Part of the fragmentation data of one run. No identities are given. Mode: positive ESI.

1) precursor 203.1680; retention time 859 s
69.068   222 / 79.053   210 / 81.069   661 / 91.055   301 / 93.071   158 / 95.086   194 / 105.070   999 / 107.085   158 / 119.086   559 / 133.101   432 / 145.102   417 / 147.117   441 / 160.126   187 / 161.130   193

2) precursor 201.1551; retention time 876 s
91.053   101 / 95.086   161 / 105.070   442 / 106.074   79 / 117.070   166 / 119.086   94 / 130.077   209 / 131.084   229 / 143.086   100 / 144.093   92 / 145.102   999 / 146.104   137 / 147.117   77 / 159.117   192

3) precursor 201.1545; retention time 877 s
91.054   85 / 95.086   57 / 105.070   319 / 117.070   102 / 119.088   73 / 129.069   71 / 130.079   201 / 131.085   244 / 143.088   79 / 144.093   91 / 145.102   999 / 146.106   105 / 147.118   56 / 159.118   206

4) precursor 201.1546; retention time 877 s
81.068   35 / 91.054   66 / 105.070   290 / 115.053   33 / 117.069   106 / 119.085   73 / 129.070   32 / 130.077   145 / 131.085   151 / 143.085   76 / 144.093   50 / 145.101   999 / 146.104   100 / 159.117   171

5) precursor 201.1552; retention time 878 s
91.054   81 / 105.070   336 / 117.070   86 / 119.085   63 / 129.070   64 / 130.077   177 / 131.086   148 / 143.087   67 / 144.092   73 / 145.101   999 / 146.105   116 / 147.114   35 / 157.100   40 / 159.116   193

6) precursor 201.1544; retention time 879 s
91.055   50 / 105.071   304 / 117.070   99 / 119.085   55 / 129.069   45 / 130.078   176 / 131.086   185 / 143.085   91 / 144.094   64 / 145.102   999 / 146.105   106 / 157.100   45 / 159.117   227 / 160.122   27

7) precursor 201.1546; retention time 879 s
91.055   55 / 105.070   297 / 115.054   30 / 117.070   84 / 129.070   54 / 130.077   183 / 131.085   149 / 143.086   82 / 144.094   69 / 145.102   999 / 146.106   101 / 157.103   40 / 159.117   177 / 160.120   38

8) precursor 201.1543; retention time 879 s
91.054   45 / 105.070   272 / 117.070   111 / 119.084   33 / 129.073   38 / 130.078   158 / 131.086   157 / 143.085   77 / 144.094   70 / 145.102   999 / 146.104   115 / 157.101   32 / 158.109   24 / 159.117   142

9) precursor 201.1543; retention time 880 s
91.055   55 / 105.070   296 / 117.070   108 / 119.085   38 / 129.070   65 / 130.078   150 / 131.086   128 / 143.086   66 / 144.092   80 / 145.102   999 / 146.107   81 / 157.103   31 / 159.117   192 / 160.120   28

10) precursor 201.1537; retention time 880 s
91.054   85 / 105.070   312 / 106.072   42 / 117.070   109 / 119.085   45 / 129.068   65 / 130.077   215 / 131.085   204 / 143.085   77 / 144.090   54 / 145.102   999 / 146.107   115 / 157.102   61 / 159.117   208

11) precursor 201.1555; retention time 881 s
91.055   46 / 105.070   341 / 106.073   40 / 115.055   32 / 117.072   79 / 119.085   42 / 129.072   50 / 130.078   170 / 131.087   152 / 143.085   69 / 144.095   56 / 145.102   999 / 146.107   98 / 159.116   217

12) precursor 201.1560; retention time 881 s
91.054   60 / 105.070   259 / 117.070   110 / 119.086   41 / 129.070   62 / 130.078   161 / 131.084   108 / 143.087   86 / 144.092   76 / 145.102   999 / 146.104   103 / 157.101   44 / 159.118   214 / 160.122   23

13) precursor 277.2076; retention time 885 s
67.054   243 / 69.071   150 / 79.054   616 / 81.069   256 / 91.055   182 / 93.072   999 / 95.086   188 / 105.071   77 / 107.085   302 / 109.104   105 / 119.086   155 / 121.103   307 / 122.106   99 / 135.117   142

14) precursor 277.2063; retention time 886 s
67.057   178 / 69.069   206 / 79.054   510 / 81.071   178 / 91.055   268 / 93.070   999 / 94.074   135 / 95.086   197 / 105.071   132 / 107.085   580 / 119.085   176 / 121.100   357 / 133.101   132 / 135.119   173

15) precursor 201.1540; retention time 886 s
91.056   40 / 105.070   298 / 106.073   37 / 117.071   120 / 119.085   49 / 129.070   71 / 130.078   179 / 131.085   172 / 143.085   119 / 144.094   61 / 145.101   999 / 146.105   90 / 157.102   36 / 159.116   281

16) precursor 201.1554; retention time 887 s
91.054   66 / 105.070   256 / 117.070   116 / 119.086   54 / 128.064   53 / 129.071   51 / 130.078   152 / 131.085   136 / 143.087   75 / 144.094   49 / 145.102   999 / 146.105   80 / 157.104   36 / 159.117   193

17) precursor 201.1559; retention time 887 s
91.056   60 / 105.070   331 / 117.071   91 / 119.085   67 / 128.061   34 / 129.070   66 / 130.079   171 / 131.086   170 / 143.087   107 / 144.096   68 / 145.101   999 / 146.106   97 / 157.100   48 / 159.118   173

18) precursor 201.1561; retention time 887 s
91.053   74 / 105.070   345 / 117.069   146 / 119.086   50 / 129.072   62 / 130.077   150 / 131.086   145 / 143.087   117 / 144.094   69 / 145.067   45 / 145.102   999 / 146.105   106 / 157.100   55 / 159.116   211

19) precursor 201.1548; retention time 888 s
91.056   70 / 105.070   333 / 117.070   94 / 119.087   61 / 129.072   44 / 130.076   164 / 131.085   200 / 143.085   161 / 144.092   89 / 145.063   46 / 145.102   999 / 146.104   81 / 159.117   207 / 160.087   54

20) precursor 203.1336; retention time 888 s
105.070   607 / 119.086   199 / 128.063   198 / 129.072   106 / 130.080   140 / 131.084   236 / 143.087   469 / 144.092   169 / 145.065   199 / 145.102   999 / 146.104   333 / 157.102   127 / 159.117   250 / 160.089   287

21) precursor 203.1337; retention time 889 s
91.055   135 / 105.071   667 / 117.070   126 / 119.086   169 / 128.061   133 / 130.078   177 / 131.086   196 / 143.086   485 / 145.064   205 / 145.101   999 / 146.106   261 / 157.102   196 / 159.115   304 / 160.091   227

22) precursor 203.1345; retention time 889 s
105.071   901 / 117.070   184 / 119.085   205 / 128.063   274 / 130.076   245 / 131.085   289 / 143.085   718 / 144.091   182 / 145.067   314 / 145.102   999 / 146.105   265 / 157.103   227 / 159.117   276 / 160.089   483

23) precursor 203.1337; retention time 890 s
105.070   836 / 117.071   179 / 119.084   283 / 130.077   208 / 131.085   283 / 142.077   192 / 143.087   721 / 144.092   190 / 145.067   336 / 145.102   999 / 146.105   397 / 157.100   218 / 159.117   480 / 160.087   434

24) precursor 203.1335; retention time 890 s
91.054   169 / 105.069   999 / 117.068   157 / 119.086   299 / 128.062   226 / 130.079   180 / 131.085   207 / 143.085   858 / 145.067   349 / 145.101   957 / 146.105   264 / 157.101   269 / 159.115   350 / 160.088   515

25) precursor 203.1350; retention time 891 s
105.070   999 / 119.084   286 / 129.071   217 / 131.084   273 / 142.079   240 / 143.088   632 / 144.091   207 / 145.065   429 / 145.100   867 / 146.105   412 / 157.101   234 / 159.080   236 / 159.117   492 / 160.088   674

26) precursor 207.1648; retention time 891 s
69.069   150 / 81.071   214 / 83.049   366 / 91.056   114 / 93.068   141 / 95.086   165 / 97.064   111 / 105.072   269 / 107.084   151 / 109.066   153 / 119.085   134 / 123.081   999 / 124.083   119 / 147.118   164

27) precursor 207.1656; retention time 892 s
67.055   98 / 81.072   209 / 83.048   377 / 91.056   102 / 93.073   109 / 95.086   219 / 105.072   133 / 107.084   118 / 119.089   96 / 123.081   999 / 124.084   112 / 133.103   107 / 147.120   100 / 151.113   91

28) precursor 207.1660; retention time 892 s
69.071   91 / 79.054   108 / 81.069   160 / 83.049   156 / 91.055   142 / 93.070   144 / 95.087   233 / 105.070   183 / 107.089   75 / 109.063   76 / 109.100   89 / 121.101   86 / 123.081   999 / 133.100   84

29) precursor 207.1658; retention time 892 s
67.053   96 / 79.054   77 / 81.068   206 / 83.051   262 / 91.055   97 / 93.068   186 / 95.085   301 / 97.065   76 / 105.070   112 / 107.086   92 / 109.063   76 / 123.081   999 / 124.082   88 / 147.115   94

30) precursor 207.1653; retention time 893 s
69.070   139 / 79.054   99 / 81.070   116 / 83.048   257 / 91.054   109 / 93.072   79 / 95.086   268 / 105.070   114 / 109.066   65 / 119.086   73 / 121.104   72 / 123.081   999 / 147.118   130 / 151.110   89

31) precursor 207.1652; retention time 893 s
67.054   137 / 69.069   92 / 81.069   163 / 83.048   227 / 91.055   121 / 93.069   168 / 95.085   201 / 105.070   146 / 107.086   83 / 109.063   141 / 119.087   97 / 123.080   999 / 124.083   82 / 133.097   94

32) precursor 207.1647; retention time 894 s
69.069   167 / 81.072   166 / 83.050   570 / 91.056   114 / 93.069   208 / 95.086   267 / 105.071   169 / 107.086   157 / 109.068   87 / 109.099   98 / 123.081   999 / 124.086   109 / 133.102   169 / 137.131   96

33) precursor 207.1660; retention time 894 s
67.054   108 / 69.071   138 / 81.069   199 / 83.049   219 / 91.056   122 / 93.072   83 / 95.085   287 / 105.069   192 / 107.087   112 / 123.082   999 / 124.082   95 / 133.098   152 / 147.121   91 / 151.114   99

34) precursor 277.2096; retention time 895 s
67.054   210 / 77.038   133 / 79.054   606 / 81.069   256 / 91.055   291 / 93.071   999 / 94.072   221 / 95.086   154 / 105.073   85 / 107.085   281 / 109.101   190 / 121.099   276 / 135.118   223 / 147.120   147

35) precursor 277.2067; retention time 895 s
67.055   212 / 69.069   120 / 77.046   111 / 79.054   490 / 81.071   347 / 83.083   128 / 91.055   315 / 93.071   999 / 95.089   147 / 105.074   129 / 107.088   343 / 119.089   136 / 121.103   250 / 135.117   255

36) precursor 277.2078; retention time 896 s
67.052   130 / 77.039   96 / 79.053   650 / 81.070   340 / 91.055   126 / 93.070   999 / 94.073   97 / 95.086   175 / 105.069   190 / 107.087   330 / 109.103   85 / 119.080   94 / 121.102   304 / 135.121   135

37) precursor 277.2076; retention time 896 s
67.056   160 / 77.043   104 / 79.053   461 / 81.071   209 / 91.054   382 / 93.070   999 / 94.075   133 / 95.083   195 / 105.071   132 / 107.086   465 / 109.104   125 / 121.102   309 / 135.118   252 / 147.113   107

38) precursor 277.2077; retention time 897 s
67.053   259 / 69.072   134 / 77.038   153 / 79.055   732 / 81.070   341 / 91.056   266 / 93.070   999 / 94.076   112 / 95.086   264 / 105.070   151 / 107.088   346 / 109.104   138 / 121.102   497 / 135.117   311

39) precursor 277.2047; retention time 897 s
67.054   199 / 69.070   215 / 77.038   120 / 79.054   576 / 81.070   335 / 91.054   240 / 93.070   999 / 95.087   252 / 105.072   139 / 107.085   340 / 119.084   152 / 121.102   202 / 133.102   79 / 135.120   110

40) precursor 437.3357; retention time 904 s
81.031   44 / 81.069   46 / 95.120   41 / 109.103   44 / 121.065   205 / 135.081   298 / 135.116   101 / 137.143   91 / 145.098   58 / 159.123   58 / 191.181   54 / 201.167   51 / 219.174   999 / 220.175   163

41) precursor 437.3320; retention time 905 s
69.069   52 / 93.070   93 / 121.064   191 / 135.080   323 / 135.114   113 / 136.088   48 / 137.133   42 / 145.096   80 / 149.091   41 / 163.109   80 / 191.183   92 / 201.164   98 / 219.175   999 / 220.177   179

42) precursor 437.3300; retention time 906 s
93.070   76 / 109.100   100 / 121.065   226 / 135.083   283 / 135.116   99 / 137.130   139 / 149.099   53 / 163.106   58 / 191.181   70 / 201.164   63 / 201.207   55 / 205.214   55 / 219.174   999 / 220.174   176

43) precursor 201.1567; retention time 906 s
81.074   82 / 91.055   97 / 105.071   515 / 117.071   181 / 119.084   261 / 129.068   141 / 130.078   164 / 131.085   281 / 143.095   87 / 144.093   86 / 145.102   999 / 146.117   137 / 147.122   85 / 159.116   221

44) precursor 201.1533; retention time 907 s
91.054   151 / 93.070   106 / 95.083   168 / 105.072   476 / 119.086   178 / 129.069   88 / 130.078   125 / 131.084   237 / 143.084   110 / 144.094   118 / 145.102   999 / 146.106   109 / 147.118   141 / 159.116   250

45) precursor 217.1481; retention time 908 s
69.068   139 / 79.056   105 / 81.070   679 / 91.054   220 / 93.070   392 / 95.086   238 / 105.071   170 / 107.087   232 / 109.066   256 / 115.054   114 / 119.086   108 / 121.065   843 / 135.081   999 / 145.102   132

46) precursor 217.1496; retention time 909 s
69.069   110 / 79.054   123 / 81.069   682 / 91.054   174 / 93.071   400 / 95.085   187 / 105.070   303 / 109.067   225 / 109.101   131 / 119.082   186 / 121.064   999 / 135.082   734 / 145.100   117 / 159.115   144

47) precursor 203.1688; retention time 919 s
67.055   251 / 79.055   253 / 81.071   405 / 91.056   359 / 93.069   440 / 95.087   348 / 105.071   999 / 107.087   225 / 109.100   323 / 119.086   372 / 121.098   221 / 133.100   306 / 145.105   145 / 147.118   301

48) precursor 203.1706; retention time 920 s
67.055   286 / 79.053   290 / 81.071   390 / 91.054   577 / 93.071   355 / 95.086   320 / 105.070   999 / 107.084   348 / 109.102   249 / 119.088   409 / 121.101   194 / 123.118   170 / 133.101   299 / 147.118   387

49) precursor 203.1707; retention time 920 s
67.055   216 / 79.054   367 / 81.070   507 / 91.055   530 / 93.068   321 / 95.086   448 / 105.070   999 / 107.085   303 / 109.102   350 / 119.086   447 / 121.102   199 / 123.117   218 / 133.101   263 / 147.116   310

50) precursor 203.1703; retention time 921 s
67.054   341 / 79.054   213 / 81.070   585 / 91.055   514 / 93.070   436 / 95.086   386 / 105.070   999 / 107.086   251 / 109.102   371 / 119.086   471 / 123.117   243 / 133.102   313 / 145.101   142 / 147.117   513

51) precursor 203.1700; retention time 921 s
67.054   254 / 79.054   293 / 81.070   470 / 91.055   551 / 93.071   346 / 95.086   436 / 105.071   999 / 107.087   282 / 109.102   365 / 119.086   442 / 121.100   249 / 123.119   309 / 133.101   302 / 147.117   539

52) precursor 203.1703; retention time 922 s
67.054   289 / 79.055   310 / 81.070   482 / 91.054   568 / 93.069   301 / 95.085   339 / 105.070   999 / 107.086   235 / 109.100   355 / 119.085   459 / 123.115   197 / 133.102   339 / 145.098   146 / 147.117   446

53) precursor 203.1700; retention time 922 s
67.054   249 / 79.055   238 / 81.070   412 / 91.055   473 / 93.070   354 / 95.085   344 / 105.070   999 / 107.086   295 / 109.102   327 / 119.085   495 / 121.101   147 / 123.118   142 / 133.101   274 / 147.116   476

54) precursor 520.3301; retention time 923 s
86.094   144 / 104.106   525 / 105.109   96 / 166.061   49 / 184.073   999 / 235.176   51 / 258.110   69

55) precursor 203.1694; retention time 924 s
67.053   324 / 79.054   255 / 81.069   394 / 91.054   622 / 93.070   335 / 95.086   286 / 105.071   999 / 107.084   307 / 109.101   296 / 119.086   406 / 123.119   186 / 133.101   277 / 145.101   276 / 147.118   548

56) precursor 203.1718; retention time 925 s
67.053   241 / 79.054   392 / 81.070   468 / 91.055   503 / 93.071   364 / 95.086   468 / 105.071   999 / 107.084   269 / 109.102   388 / 119.087   572 / 121.102   187 / 133.102   257 / 145.099   192 / 147.118   619

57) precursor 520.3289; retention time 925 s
86.096   72 / 104.106   455 / 105.108   147 / 184.075   999 / 185.079   61 / 219.175   49 / 258.114   50 / 502.340   50

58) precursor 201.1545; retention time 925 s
67.055   172 / 79.052   209 / 81.070   282 / 91.056   342 / 93.072   279 / 95.085   237 / 105.070   999 / 109.102   184 / 119.086   391 / 130.078   179 / 133.101   259 / 145.101   796 / 147.119   461 / 161.134   162

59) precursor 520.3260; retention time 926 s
86.096   67 / 104.108   785 / 105.114   111 / 184.076   999 / 185.097   54 / 233.163   73 / 258.111   73 / 291.242   54 / 502.347   112

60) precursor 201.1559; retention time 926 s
79.054   258 / 81.069   351 / 91.054   518 / 93.070   287 / 95.088   310 / 105.071   999 / 107.086   304 / 109.101   259 / 119.084   427 / 131.086   236 / 133.098   310 / 145.101   780 / 147.118   405 / 159.119   222

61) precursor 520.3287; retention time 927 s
93.068   63 / 104.106   687 / 163.048   54 / 184.075   999 / 185.078   57 / 249.188   44 / 258.112   44 / 502.329   84 / 520.336   499

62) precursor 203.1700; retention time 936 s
67.056   306 / 79.056   219 / 81.070   408 / 91.055   500 / 93.070   645 / 95.086   603 / 105.070   999 / 107.084   370 / 109.100   532 / 119.086   529 / 121.100   345 / 133.103   558 / 145.101   261 / 147.117   615

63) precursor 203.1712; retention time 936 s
67.054   379 / 69.071   183 / 79.053   216 / 81.069   585 / 91.055   403 / 93.070   484 / 95.086   635 / 105.071   999 / 107.085   318 / 109.103   397 / 119.085   599 / 121.100   425 / 133.099   410 / 147.118   520

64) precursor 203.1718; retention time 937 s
67.053   258 / 79.054   207 / 81.069   368 / 91.055   604 / 93.069   598 / 95.085   658 / 105.070   999 / 107.085   525 / 109.101   373 / 119.085   463 / 121.101   272 / 133.103   399 / 147.118   511 / 161.129   171

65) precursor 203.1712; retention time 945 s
67.054   542 / 69.071   375 / 79.054   534 / 81.069   980 / 91.055   498 / 93.069   999 / 95.085   767 / 105.069   939 / 107.085   794 / 109.101   844 / 121.103   440 / 135.118   305 / 147.116   318 / 149.132   285

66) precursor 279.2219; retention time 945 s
67.055   825 / 68.056   87 / 69.068   76 / 79.052   170 / 81.069   931 / 83.085   92 / 85.065   93 / 93.075   169 / 95.086   999 / 96.090   142 / 107.086   114 / 109.100   339 / 121.099   79 / 123.116   82

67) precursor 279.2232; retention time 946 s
65.036   97 / 67.054   999 / 68.056   69 / 69.068   76 / 79.053   189 / 81.070   744 / 93.073   100 / 95.087   707 / 96.092   101 / 105.069   59 / 107.086   69 / 109.102   186 / 121.105   61 / 123.115   66

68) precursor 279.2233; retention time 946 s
67.054   786 / 69.070   66 / 79.054   110 / 81.070   999 / 82.073   139 / 83.084   57 / 93.071   76 / 95.085   849 / 105.070   50 / 107.087   90 / 109.102   199 / 121.098   97 / 123.117   113 / 137.134   50

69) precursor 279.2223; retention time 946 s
67.055   853 / 68.057   63 / 79.053   171 / 81.070   999 / 82.071   99 / 93.069   132 / 95.085   805 / 96.090   68 / 107.084   102 / 109.100   373 / 123.116   149 / 135.081   69 / 137.131   80 / 149.137   100

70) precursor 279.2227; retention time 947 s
67.054   815 / 69.068   116 / 79.053   160 / 81.069   999 / 82.073   70 / 83.083   67 / 93.068   74 / 95.085   801 / 96.092   60 / 107.085   70 / 109.103   186 / 121.102   68 / 123.114   112 / 135.121   81

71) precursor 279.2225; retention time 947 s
67.054   749 / 69.070   72 / 79.053   106 / 81.069   999 / 83.086   53 / 93.069   120 / 95.086   710 / 96.089   56 / 107.087   60 / 109.102   276 / 111.080   59 / 121.103   52 / 123.118   66 / 135.118   50

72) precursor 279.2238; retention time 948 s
67.054   875 / 69.071   63 / 79.053   132 / 81.069   999 / 82.072   94 / 93.071   137 / 95.085   931 / 107.090   68 / 109.102   205 / 121.099   67 / 123.117   134 / 135.115   86 / 137.133   69 / 149.132   65

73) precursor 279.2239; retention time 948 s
65.039   55 / 67.055   646 / 69.067   65 / 79.053   122 / 81.070   999 / 93.069   72 / 95.085   735 / 96.090   59 / 107.086   99 / 109.103   282 / 121.103   65 / 123.118   59 / 135.118   104 / 149.134   71

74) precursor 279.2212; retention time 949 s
65.040   51 / 67.054   724 / 69.070   74 / 79.054   107 / 81.070   999 / 91.054   51 / 93.071   105 / 95.086   750 / 107.087   60 / 109.102   218 / 121.101   60 / 123.117   81 / 137.131   58 / 173.135   52

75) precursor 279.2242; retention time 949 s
67.054   895 / 68.055   75 / 79.053   136 / 81.070   999 / 82.073   96 / 83.085   66 / 91.053   81 / 93.069   173 / 95.085   865 / 107.086   101 / 109.101   330 / 121.098   98 / 135.116   66 / 149.134   72

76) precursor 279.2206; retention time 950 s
65.038   51 / 67.054   919 / 68.059   46 / 79.053   102 / 81.070   801 / 85.063   47 / 93.071   97 / 95.086   999 / 96.090   73 / 107.085   48 / 109.101   291 / 121.100   54 / 123.118   90 / 131.084   51

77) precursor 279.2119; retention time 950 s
65.038   66 / 67.055   741 / 69.070   78 / 79.054   103 / 81.070   999 / 93.072   101 / 95.086   814 / 107.087   90 / 109.100   199 / 121.105   70 / 123.117   110 / 131.087   74 / 135.117   62 / 145.102   62

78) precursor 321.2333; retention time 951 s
93.071   61 / 105.069   447 / 119.082   283 / 123.113   63 / 131.092   54 / 145.102   999 / 146.104   130 / 159.118   89 / 161.132   150 / 161.165   78 / 162.144   53 / 191.092   64 / 201.144   53

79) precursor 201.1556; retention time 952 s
67.056   175 / 79.054   143 / 81.069   281 / 91.056   386 / 93.069   181 / 95.086   303 / 105.071   999 / 107.085   170 / 109.103   140 / 119.086   541 / 131.086   156 / 133.103   263 / 145.099   333 / 147.117   502

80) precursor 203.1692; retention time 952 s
67.056   139 / 79.056   131 / 81.068   337 / 91.056   320 / 93.070   205 / 95.086   294 / 105.070   999 / 107.084   180 / 109.100   243 / 119.087   527 / 123.119   130 / 131.085   141 / 133.101   342 / 147.118   445

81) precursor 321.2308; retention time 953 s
81.070   77 / 91.052   65 / 93.070   62 / 105.071   418 / 109.100   79 / 119.084   143 / 131.091   57 / 133.104   67 / 145.100   999 / 146.103   148 / 159.119   71 / 161.134   118 / 201.168   74 / 275.095   55

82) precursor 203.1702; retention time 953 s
67.054   158 / 79.054   146 / 81.069   259 / 91.055   311 / 93.071   222 / 95.086   301 / 105.070   999 / 107.085   239 / 109.100   168 / 119.086   424 / 133.103   239 / 145.100   133 / 147.116   423 / 161.133   113

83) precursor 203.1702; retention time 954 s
67.055   184 / 79.053   220 / 81.069   364 / 91.055   334 / 93.071   197 / 95.087   320 / 105.070   999 / 107.086   174 / 109.102   235 / 119.085   597 / 121.102   123 / 131.085   139 / 133.101   396 / 147.117   457

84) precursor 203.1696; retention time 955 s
67.055   153 / 79.054   138 / 81.070   262 / 91.054   362 / 93.070   212 / 95.086   278 / 105.070   999 / 107.086   153 / 109.101   174 / 119.085   488 / 121.101   139 / 133.101   341 / 145.100   149 / 147.117   531

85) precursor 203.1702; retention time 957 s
67.054   206 / 79.054   164 / 81.069   251 / 91.055   377 / 93.070   176 / 95.086   257 / 105.070   999 / 107.085   166 / 109.101   175 / 119.086   453 / 121.101   111 / 133.101   362 / 147.117   471 / 161.132   117

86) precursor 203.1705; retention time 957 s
67.054   165 / 69.070   136 / 79.054   142 / 81.070   265 / 91.055   431 / 93.070   201 / 95.086   269 / 105.070   999 / 107.085   166 / 109.101   184 / 119.085   564 / 133.102   400 / 147.117   539 / 161.132   137

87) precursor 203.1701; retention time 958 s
67.054   193 / 79.054   155 / 81.069   257 / 91.054   409 / 93.070   213 / 95.086   295 / 105.070   999 / 107.085   190 / 109.101   188 / 119.086   501 / 121.101   117 / 133.101   366 / 147.117   572 / 161.133   131

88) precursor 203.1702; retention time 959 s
67.054   160 / 79.054   146 / 81.070   219 / 91.055   348 / 93.070   203 / 95.085   254 / 105.070   999 / 107.086   150 / 109.101   178 / 119.086   455 / 133.101   370 / 145.101   106 / 147.117   538 / 161.133   125

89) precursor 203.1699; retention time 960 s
67.054   150 / 79.054   137 / 81.070   230 / 91.055   417 / 93.069   236 / 95.086   241 / 105.070   999 / 107.085   156 / 109.101   168 / 119.086   502 / 133.102   353 / 145.101   118 / 147.117   570 / 161.132   113

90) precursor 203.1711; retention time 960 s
67.055   169 / 79.054   182 / 81.070   266 / 91.054   441 / 93.070   204 / 95.086   267 / 105.070   999 / 107.085   184 / 109.101   162 / 119.086   521 / 121.101   139 / 133.101   379 / 147.117   544 / 161.133   150

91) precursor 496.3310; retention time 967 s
104.107   589 / 105.113   52 / 184.073   999 / 185.080   59 / 356.288   47 / 478.364   50 / 496.335   281

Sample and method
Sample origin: Eremophila praecox
Acquired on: micrOTOF-Q II
Setting: eremean
Material: leaf extract
Phylogenetic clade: h3
Title: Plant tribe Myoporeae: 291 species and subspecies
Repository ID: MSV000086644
